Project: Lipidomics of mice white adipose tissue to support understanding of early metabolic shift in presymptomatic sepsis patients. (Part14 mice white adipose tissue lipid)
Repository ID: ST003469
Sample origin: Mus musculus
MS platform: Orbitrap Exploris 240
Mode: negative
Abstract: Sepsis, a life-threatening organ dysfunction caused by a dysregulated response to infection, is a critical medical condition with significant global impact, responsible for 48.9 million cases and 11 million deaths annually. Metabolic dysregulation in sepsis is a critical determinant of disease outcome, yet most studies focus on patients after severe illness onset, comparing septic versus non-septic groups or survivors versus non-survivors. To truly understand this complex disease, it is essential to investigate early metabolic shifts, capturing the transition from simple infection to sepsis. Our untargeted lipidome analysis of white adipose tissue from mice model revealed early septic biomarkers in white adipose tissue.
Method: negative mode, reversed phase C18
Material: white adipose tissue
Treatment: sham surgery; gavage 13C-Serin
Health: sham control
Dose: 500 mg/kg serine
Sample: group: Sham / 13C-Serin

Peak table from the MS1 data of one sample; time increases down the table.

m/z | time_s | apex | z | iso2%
241.056 | 852 | 1.5e6 | - | -
1267.229 | 852 | 1.3e6 | 1 | 49
203.087 | 852 | 1.3e6 | - | -
298.047 | 852 | 8.8e5 | - | -
995.665 | 852 | 8.6e5 | 1 | 19
1347.324 | 852 | 8.0e5 | - | -
1131.263 | 852 | 6.1e5 | 1 | 38
1321.121 | 852 | 5.6e5 | - | -
1324.114 | 852 | 5.4e5 | - | -
203.074 | 852 | 4.5e5 | - | -
876.681 | 852 | 4.2e5 | 1 | -
201.071 | 852 | 3.9e5 | - | -
944.663 | 852 | 3.3e5 | - | -
950.163 | 852 | 3.2e5 | 1 | -
1125.622 | 852 | 3.1e5 | 1 | -
1040.218 | 852 | 3.1e5 | - | -
1355.301 | 852 | 3.0e5 | 1 | -
1334.303 | 852 | 2.5e5 | 1 | 100
949.164 | 852 | 2.4e5 | - | -
1012.649 | 852 | 2.3e5 | - | -
1039.215 | 852 | 2.2e5 | - | -
803.196 | 852 | 2.0e5 | - | -
1473.120 | 852 | 1.7e5 | 1 | -
1439.186 | 852 | 1.7e5 | - | -
461.116 | 853 | 6.8e5 | 1 | -
445.084 | 853 | 5.5e5 | 1 | -
1063.651 | 853 | 4.8e5 | 1 | -
1337.270 | 853 | 4.8e5 | - | -
1129.264 | 853 | 4.4e5 | 1 | -
507.121 | 853 | 3.1e5 | 1 | -
1057.635 | 853 | 3.0e5 | 1 | -
917.649 | 853 | 3.0e5 | 1 | 47
1131.639 | 853 | 2.3e5 | - | -
609.557 | 853 | 2.2e5 | - | -
1452.258 | 853 | 2.0e5 | 1 | -
523.081 | 853 | 2.0e5 | - | -
1472.227 | 853 | 2.0e5 | 1 | -
1417.227 | 853 | 1.8e5 | - | -
1212.259 | 853 | 1.7e5 | - | -
1410.216 | 854 | 1.5e6 | 1 | -
1420.246 | 854 | 1.2e6 | 1 | -
1462.204 | 854 | 4.1e5 | - | -
1376.246 | 854 | 2.5e5 | 1 | -
1004.613 | 854 | 2.3e5 | - | -
985.637 | 854 | 2.2e5 | - | -
1245.245 | 854 | 2.1e5 | - | -
1353.315 | 854 | 2.8e5 | 1 | -
1464.198 | 854 | 1.8e5 | 1 | -
872.682 | 855 | 1.2e6 | 1 | 16
893.155 | 855 | 7.1e5 | 1 | 88
1162.163 | 855 | 5.8e5 | 1 | -
685.543 | 855 | 4.5e5 | 1 | -
1327.198 | 855 | 3.2e5 | - | -
940.669 | 855 | 2.9e5 | - | -
1432.128 | 855 | 1.8e5 | - | -
239.949 | 855 | 1.6e5 | - | -
1363.210 | 856 | 6.9e5 | - | -
1428.115 | 856 | 3.7e5 | - | -
1371.159 | 856 | 3.5e5 | - | -
1286.192 | 856 | 3.1e5 | 1 | -
862.654 | 856 | 2.9e5 | - | -
766.401 | 856 | 2.8e5 | - | -
1427.112 | 856 | 2.3e5 | - | -
1443.251 | 856 | 2.2e5 | 1 | -
1325.202 | 856 | 2.0e5 | - | -
225.897 | 856 | 1.8e5 | - | -
768.398 | 856 | 1.7e5 | - | -
1144.207 | 856 | 3.9e5 | 1 | 55
1417.149 | 856 | 2.6e5 | 1 | 35
1359.186 | 856 | 2.1e5 | 1 | -
803.105 | 857 | 2.8e5 | - | -
804.106 | 857 | 2.4e5 | - | -
1482.143 | 857 | 1.9e5 | 1 | -
1278.210 | 858 | 1.2e6 | 1 | 49
1257.287 | 858 | 8.4e5 | 1 | 107
1276.212 | 858 | 7.7e5 | 1 | -
1287.239 | 858 | 3.2e5 | 1 | 73
1326.201 | 858 | 2.7e5 | - | -
1243.243 | 858 | 2.3e5 | - | -
1413.154 | 858 | 2.3e5 | - | -
339.200 | 858 | 2.2e5 | - | -
1292.259 | 858 | 1.8e5 | - | -
1268.177 | 858 | 1.4e6 | 1 | 69
1266.181 | 858 | 6.1e5 | 1 | -
1258.152 | 858 | 4.9e5 | 1 | 90
1328.197 | 858 | 2.8e5 | 1 | 48
1256.150 | 858 | 2.5e5 | 1 | -
1185.325 | 858 | 2.2e5 | 1 | 62
1307.276 | 860 | 3.4e5 | 1 | -
1377.259 | 860 | 1.8e5 | 1 | 73
1284.111 | 860 | 1.5e5 | 1 | 63
1426.172 | 861 | 2.5e5 | 1 | -
760.607 | 862 | 1.0e6 | 1 | 12
771.479 | 862 | 5.5e5 | 1 | 73
781.508 | 862 | 5.5e5 | 1 | 42
791.536 | 862 | 4.0e5 | 1 | 20
1347.158 | 862 | 3.1e5 | 1 | 42
705.597 | 862 | 3.0e5 | 1 | -
806.595 | 862 | 2.1e5 | - | -
205.840 | 862 | 1.9e5 | - | -
1344.162 | 862 | 3.2e5 | - | -
207.837 | 862 | 2.0e5 | - | -
221.842 | 862 | 1.8e5 | - | -
1435.215 | 862 | 1.7e5 | - | -
656.575 | 863 | 9.2e5 | 1 | 37
1421.173 | 863 | 5.6e5 | 1 | -
856.688 | 863 | 4.9e5 | 1 | 20
734.591 | 863 | 2.9e5 | 1 | -
219.845 | 863 | 2.1e5 | - | -
1345.161 | 864 | 4.8e5 | 1 | -
1372.170 | 864 | 3.9e5 | 1 | 45
676.625 | 864 | 2.5e5 | 1 | -
261.892 | 864 | 1.9e5 | - | -
745.463 | 864 | 1.8e5 | - | -
755.492 | 864 | 1.8e5 | - | -
1357.280 | 864 | 1.7e5 | - | -
1343.161 | 864 | 2.8e5 | - | -
1436.215 | 864 | 1.6e5 | 1 | -
1301.244 | 865 | 3.6e5 | 1 | -
1225.225 | 865 | 3.3e5 | - | -
861.705 | 865 | 3.0e5 | 1 | -
1223.226 | 865 | 2.8e5 | 1 | -
650.609 | 865 | 2.4e5 | 1 | -
1227.221 | 865 | 2.0e5 | 1 | 44
1187.251 | 865 | 1.4e6 | 1 | -
1097.200 | 865 | 1.3e6 | 1 | -
1490.227 | 865 | 4.4e5 | - | -
1267.228 | 865 | 4.0e5 | 1 | 49
310.931 | 865 | 3.8e5 | - | -
1494.264 | 865 | 3.4e5 | - | -
1498.267 | 865 | 2.5e5 | - | -
1427.115 | 865 | 2.0e5 | - | -
520.910 | 865 | 1.7e5 | - | -
1240.142 | 865 | 1.7e5 | - | -
1463.332 | 866 | 1.4e6 | 1 | -
1353.194 | 866 | 9.6e5 | 1 | -
1496.264 | 866 | 5.0e5 | - | -
378.918 | 866 | 4.8e5 | - | -
304.914 | 866 | 3.5e5 | - | -
876.146 | 866 | 3.4e5 | 1 | 63
1443.235 | 866 | 2.7e5 | 1 | 101
803.197 | 866 | 2.3e5 | 1 | -
877.214 | 866 | 2.2e5 | 1 | 70
1264.141 | 866 | 2.2e5 | 1 | 78
1447.239 | 866 | 2.0e5 | - | -
952.237 | 866 | 1.8e5 | 1 | -
240.059 | 867 | 1.5e6 | - | -
387.097 | 867 | 1.4e6 | 1 | 19
241.056 | 867 | 1.1e6 | - | -
1356.191 | 867 | 1.0e6 | - | -
1233.257 | 867 | 9.7e5 | 1 | 104
965.194 | 867 | 9.7e5 | 1 | 85
1099.272 | 867 | 8.1e5 | 1 | 98
203.087 | 867 | 7.9e5 | - | -
1421.345 | 867 | 7.8e5 | 1 | 109
1340.265 | 867 | 7.1e5 | 1 | 46
1368.149 | 867 | 6.9e5 | 1 | 90
1174.292 | 867 | 5.8e5 | 1 | 50
298.046 | 867 | 5.3e5 | - | -
1457.202 | 867 | 4.8e5 | - | -
1396.121 | 867 | 4.5e5 | - | -
1358.186 | 867 | 4.1e5 | 1 | -
1395.571 | 867 | 4.1e5 | 1 | -
1173.288 | 867 | 4.0e5 | - | -
875.144 | 867 | 3.6e5 | - | -
1025.252 | 867 | 3.6e5 | 1 | 53
1396.529 | 867 | 3.5e5 | - | -
299.044 | 867 | 2.9e5 | - | -
203.074 | 867 | 2.7e5 | - | -
288.936 | 867 | 2.5e5 | - | -
1408.324 | 867 | 2.2e5 | 1 | -
440.889 | 867 | 2.2e5 | - | -
514.893 | 867 | 2.2e5 | - | -
1430.332 | 867 | 2.0e5 | - | -
576.863 | 867 | 1.9e5 | - | -
349.592 | 867 | 1.6e5 | - | -
1458.205 | 867 | 6.9e5 | 1 | 102
1254.217 | 867 | 2.6e5 | 1 | -
368.889 | 867 | 2.3e5 | - | -
201.071 | 867 | 1.6e5 | - | -
1484.235 | 868 | 9.4e5 | 1 | -
873.705 | 868 | 5.1e5 | 1 | -
1495.271 | 868 | 4.4e5 | - | -
1497.265 | 868 | 2.9e5 | - | -
1491.234 | 868 | 2.2e5 | 1 | -
1474.208 | 869 | 8.3e5 | 1 | -
1384.110 | 871 | 5.3e5 | 1 | 58
1382.111 | 871 | 3.5e5 | 1 | -
1285.194 | 872 | 7.4e5 | 1 | 67
1361.209 | 872 | 6.8e5 | 1 | -
1374.085 | 872 | 2.5e5 | 1 | 84
1313.210 | 873 | 4.2e5 | 1 | 46
694.635 | 873 | 2.6e5 | 1 | -
261.892 | 873 | 1.9e5 | - | -
1442.078 | 873 | 1.9e5 | 1 | -
219.845 | 873 | 1.8e5 | - | -
1283.194 | 873 | 4.2e5 | - | -
1284.195 | 874 | 5.6e5 | - | -
1233.257 | 875 | 1.4e6 | 1 | -
1340.189 | 875 | 8.4e5 | 1 | -
